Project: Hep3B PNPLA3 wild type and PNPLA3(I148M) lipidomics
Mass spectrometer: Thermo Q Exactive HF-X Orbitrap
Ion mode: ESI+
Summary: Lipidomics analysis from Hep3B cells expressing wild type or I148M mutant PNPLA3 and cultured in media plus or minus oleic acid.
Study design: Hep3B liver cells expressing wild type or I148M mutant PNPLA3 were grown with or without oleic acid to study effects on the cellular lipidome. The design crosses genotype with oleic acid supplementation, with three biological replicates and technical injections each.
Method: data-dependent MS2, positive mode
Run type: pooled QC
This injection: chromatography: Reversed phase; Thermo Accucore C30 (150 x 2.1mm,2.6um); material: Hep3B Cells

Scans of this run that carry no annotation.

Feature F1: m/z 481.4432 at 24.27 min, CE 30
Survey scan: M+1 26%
60.900 (540)
62.086 (703)
93.037 (605)
145.913 (561)
159.828 (759)
200.075 (666)
223.040 (614)
302.782 (999)
302.802 (998)
371.725 (552)
478.782 (726)

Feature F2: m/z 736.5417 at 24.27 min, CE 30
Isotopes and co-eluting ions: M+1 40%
62.042 (91)
74.097 (999)
104.935 (73)
166.937 (74)
267.195 (83)
271.915 (84)
275.874 (83)
302.788 (150)
305.909 (75)
307.071 (92)
435.290 (86)
437.740 (84)
652.522 (86)
709.696 (77)

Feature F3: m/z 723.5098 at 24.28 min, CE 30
62.001 (148)
63.976 (170)
180.150 (146)
200.896 (173)
243.976 (147)
266.169 (151)
272.967 (144)
302.788 (229)
393.719 (156)
454.657 (142)
456.788 (148)
495.264 (999)
551.327 (420)
635.765 (170)

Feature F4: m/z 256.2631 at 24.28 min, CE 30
105.034 (124)
105.936 (94)
123.044 (86)
127.888 (89)
133.080 (93)
133.085 (101)
144.138 (374)
163.075 (543)
208.894 (113)
256.263 (999)

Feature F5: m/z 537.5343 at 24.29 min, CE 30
61.995 (125)
112.905 (126)
186.153 (113)
214.256 (208)
214.268 (256)
226.969 (105)
282.278 (999)
299.306 (186)
302.785 (198)
410.107 (118)

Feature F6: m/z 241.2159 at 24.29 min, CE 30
64.912 (333)
113.096 (329)
135.116 (336)
151.917 (267)
177.008 (624)
178.007 (304)
181.085 (305)
214.990 (330)
223.132 (345)
241.215 (999)

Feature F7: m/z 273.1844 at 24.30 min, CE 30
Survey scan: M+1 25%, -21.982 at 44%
63.040 (59)
95.096 (74)
119.010 (61)
234.013 (56)
255.174 (575)
273.184 (999)

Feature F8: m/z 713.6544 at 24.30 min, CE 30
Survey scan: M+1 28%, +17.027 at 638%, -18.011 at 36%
62.091 (454)
83.022 (245)
129.171 (254)
302.791 (999)
384.325 (512)
414.373 (511)
416.491 (283)
495.737 (373)

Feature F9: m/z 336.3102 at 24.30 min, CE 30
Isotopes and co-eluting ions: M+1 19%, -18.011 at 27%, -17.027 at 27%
89.060 (966)
98.899 (438)
124.121 (447)
151.096 (999)
222.990 (446)
226.218 (404)
302.791 (691)

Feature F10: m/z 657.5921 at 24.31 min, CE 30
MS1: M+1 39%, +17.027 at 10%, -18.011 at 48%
58.036 (145)
70.070 (127)
100.875 (122)
105.070 (255)
129.141 (118)
214.987 (387)
214.998 (282)
291.302 (125)
302.793 (223)
358.309 (999)
384.324 (648)
544.083 (151)
557.867 (166)
633.272 (148)

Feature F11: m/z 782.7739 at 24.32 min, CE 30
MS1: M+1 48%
62.089 (455)
83.036 (307)
99.868 (305)
184.073 (404)
185.059 (306)
239.771 (313)
261.028 (317)
302.791 (999)
440.198 (394)
516.988 (338)
735.151 (382)
753.228 (379)

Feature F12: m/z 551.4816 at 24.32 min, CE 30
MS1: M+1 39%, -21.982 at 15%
64.066 (453)
126.033 (531)
263.281 (517)
302.791 (999)
304.985 (558)
362.319 (540)
450.950 (567)
488.667 (552)
502.030 (524)

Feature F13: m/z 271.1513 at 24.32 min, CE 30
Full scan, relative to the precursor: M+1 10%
67.939 (52)
106.005 (54)
112.023 (52)
213.260 (311)
226.047 (49)
229.104 (114)
240.121 (61)
271.151 (999)

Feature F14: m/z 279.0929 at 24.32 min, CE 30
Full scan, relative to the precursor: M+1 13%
77.067 (32)
85.013 (28)
149.023 (306)
209.080 (38)
213.965 (125)
219.057 (35)
222.831 (37)
279.093 (999)

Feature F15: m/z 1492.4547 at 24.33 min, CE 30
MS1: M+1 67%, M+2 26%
147.116 (262)
231.812 (235)
302.775 (499)
302.802 (534)
369.350 (999)
704.096 (271)
715.737 (423)
771.118 (294)

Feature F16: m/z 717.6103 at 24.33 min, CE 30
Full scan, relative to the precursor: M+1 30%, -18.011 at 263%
66.048 (310)
76.032 (378)
89.060 (406)
95.086 (311)
99.961 (323)
229.875 (301)
238.161 (328)
302.793 (999)
382.308 (340)
384.324 (810)
399.333 (407)

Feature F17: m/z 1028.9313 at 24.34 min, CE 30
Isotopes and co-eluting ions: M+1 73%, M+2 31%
109.894 (43)
302.796 (213)
355.298 (101)
384.325 (999)
385.329 (70)
401.351 (430)
404.109 (44)
410.028 (45)
430.339 (43)
439.007 (47)
511.945 (46)
586.917 (49)
704.039 (82)
778.158 (46)

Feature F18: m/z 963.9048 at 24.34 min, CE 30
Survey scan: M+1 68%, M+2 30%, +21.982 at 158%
100.112 (165)
107.093 (66)
146.138 (68)
159.811 (66)
213.200 (309)
302.791 (116)
321.144 (87)
364.356 (215)
381.383 (999)
449.407 (78)
615.804 (74)
630.583 (76)
645.625 (392)
773.914 (83)

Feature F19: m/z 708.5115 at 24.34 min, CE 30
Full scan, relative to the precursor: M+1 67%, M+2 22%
51.968 (291)
54.076 (261)
57.897 (278)
91.019 (267)
100.888 (278)
203.929 (274)
301.959 (327)
302.790 (686)
313.892 (273)
433.792 (338)
495.264 (999)
551.326 (386)

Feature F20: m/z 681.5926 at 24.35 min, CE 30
100.112 (284)
105.070 (42)
213.259 (53)
364.356 (255)
381.383 (999)
645.628 (274)

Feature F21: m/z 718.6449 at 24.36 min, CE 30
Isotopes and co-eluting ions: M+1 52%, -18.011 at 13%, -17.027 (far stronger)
57.026 (115)
76.040 (110)
84.017 (115)
133.845 (116)
153.150 (108)
161.857 (129)
214.128 (591)
283.958 (131)
284.252 (109)
384.325 (999)
401.351 (273)
453.161 (133)
509.471 (132)
548.271 (122)

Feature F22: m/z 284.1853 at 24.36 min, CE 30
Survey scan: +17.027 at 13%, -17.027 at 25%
51.668 (194)
52.307 (196)
54.581 (193)
57.767 (261)
78.578 (212)
79.240 (214)
83.497 (247)
114.246 (209)
142.645 (226)
152.536 (236)
161.969 (232)
187.558 (212)
214.338 (999)
241.228 (221)

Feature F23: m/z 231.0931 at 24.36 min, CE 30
60.909 (64)
127.112 (159)
129.054 (72)
138.055 (65)
156.006 (71)
231.093 (999)

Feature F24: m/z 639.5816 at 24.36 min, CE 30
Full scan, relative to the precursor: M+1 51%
87.006 (388)
215.231 (999)
265.198 (368)
358.310 (548)
634.103 (419)

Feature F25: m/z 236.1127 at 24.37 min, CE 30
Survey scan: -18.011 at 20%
54.020 (244)
159.065 (999)
189.899 (335)
194.081 (360)

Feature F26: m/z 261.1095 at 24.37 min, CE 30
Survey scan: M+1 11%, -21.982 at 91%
67.885 (116)
74.097 (153)
214.793 (198)
214.804 (264)
261.109 (999)

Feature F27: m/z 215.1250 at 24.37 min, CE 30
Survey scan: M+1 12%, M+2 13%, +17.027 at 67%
78.051 (53)
95.086 (60)
109.101 (189)
117.886 (51)
119.085 (56)
127.112 (86)
137.095 (80)
155.070 (106)
155.106 (133)
164.991 (66)
215.125 (999)

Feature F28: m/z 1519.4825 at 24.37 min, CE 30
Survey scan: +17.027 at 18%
158.390 (316)
209.315 (300)
214.598 (462)
214.608 (700)
214.619 (385)
277.671 (307)
302.780 (999)
302.807 (870)
411.164 (404)
685.353 (289)
911.143 (315)
920.482 (376)
931.867 (391)
1275.264 (384)

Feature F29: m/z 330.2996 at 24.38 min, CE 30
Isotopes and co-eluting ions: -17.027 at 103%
62.004 (807)
85.032 (669)
91.054 (921)
134.995 (612)
249.949 (716)
294.173 (640)
302.797 (999)

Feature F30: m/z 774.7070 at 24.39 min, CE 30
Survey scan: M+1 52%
74.097 (999)
302.789 (49)
384.325 (170)
401.351 (81)
638.103 (44)
